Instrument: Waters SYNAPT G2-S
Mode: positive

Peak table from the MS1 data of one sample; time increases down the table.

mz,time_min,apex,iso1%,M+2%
332.243,3.33,7.5e3,-,-
526.328,3.33,4.9e3,38,-
548.364,3.33,3.9e3,-,-
536.163,3.33,3.1e3,-,-
538.385,3.33,2.6e3,-,-
550.385,3.33,2.1e3,-,-
316.247,3.33,2.1e3,-,-
356.070,3.33,1.9e3,-,-
670.334,3.33,1.2e3,-,-
688.341,3.33,1.0e3,-,-
361.201,3.33,9.8e2,-,-
342.017,3.33,8.4e2,-,-
335.124,3.33,8.1e2,-,-
136.040,3.33,7.5e2,-,-
504.342,3.39,6.3e3,29,-
119.035,3.39,4.1e3,-,-
191.023,3.39,3.9e3,-,-
131.002,3.39,3.6e3,-,-
781.145,3.39,2.1e3,55,-
221.084,3.39,1.6e3,-,-
239.104,3.39,1.5e3,-,-
594.253,3.39,1.3e3,-,-
636.252,3.39,1.1e3,-,-
497.303,3.48,4.9e3,-,-
599.438,3.48,4.3e3,-,-
508.373,3.48,3.5e3,30,-
515.312,3.48,3.4e3,-,-
125.000,3.48,3.2e3,-,-
508.338,3.48,2.8e3,-,-
705.129,3.48,2.7e3,72,71
613.181,3.48,2.0e3,-,-
258.110,3.48,1.9e3,-,-
635.243,3.48,1.5e3,-,-
619.270,3.48,1.5e3,-,-
701.406,3.48,1.1e3,-,-
664.452,3.48,1.1e3,-,-
366.171,3.48,9.1e2,-,-
506.318,3.48,8.2e2,-,-
167.154,3.48,7.7e2,-,-
478.260,3.54,7.8e3,32,-
552.236,3.54,7.8e3,30,-
590.193,3.54,4.8e3,29,-
574.219,3.54,3.5e3,-,-
779.147,3.54,3.1e3,-,-
335.236,3.54,2.7e3,-,-
461.253,3.54,2.4e3,-,-
514.284,3.54,1.9e3,-,-
353.246,3.54,1.8e3,-,-
139.050,3.54,1.7e3,-,-
314.232,3.54,1.7e3,-,-
594.307,3.54,1.7e3,-,-
536.261,3.54,1.6e3,-,-
343.295,3.54,1.2e3,-,-
576.282,3.54,1.1e3,-,-
419.254,3.54,9.6e2,-,-
416.335,3.60,7.0e3,27,-
482.359,3.60,5.4e3,25,-
664.342,3.60,1.5e3,-,-
522.284,3.60,1.3e3,-,-
306.306,3.60,1.1e3,-,-
414.319,3.68,4.8e3,35,-
508.280,3.68,3.9e3,33,-
257.113,3.68,1.6e3,-,-
158.118,3.68,1.5e3,-,-
308.185,3.68,1.5e3,-,-
586.226,3.68,1.4e3,-,-
549.276,3.68,1.3e3,-,-
149.024,3.68,1.2e3,-,-
120.081,3.68,1.1e3,-,-
760.590,3.68,1.0e3,-,-
171.116,3.68,8.1e2,-,-
564.246,3.74,6.7e3,31,-
627.532,3.74,6.6e3,38,-
484.281,3.74,4.3e3,43,-
468.306,3.74,3.2e3,-,-
836.538,3.74,2.2e3,-,-
412.304,3.74,1.7e3,-,-
651.532,3.74,1.7e3,-,-
646.333,3.74,1.3e3,-,-
465.289,3.74,1.1e3,-,-
237.161,3.74,1.0e3,-,-
340.292,3.74,9.6e2,-,-
464.262,3.82,7.9e3,-,-
464.311,3.82,4.7e3,-,-
550.627,3.82,2.9e3,-,-
542.256,3.82,2.5e3,-,-
625.517,3.82,2.0e3,-,-
623.502,3.82,1.5e3,-,-
501.279,3.82,1.4e3,-,-
294.206,3.82,8.3e2,-,-
478.291,3.89,7.3e3,32,-
599.501,3.89,3.2e3,-,-
462.297,3.89,2.9e3,-,-
388.304,3.89,2.8e3,-,-
808.510,3.89,1.7e3,-,-
309.217,3.89,1.7e3,-,-
460.281,3.89,1.6e3,-,-
324.059,3.89,1.3e3,-,-
609.307,3.97,7.1e3,21,-
844.520,3.97,6.2e3,56,-
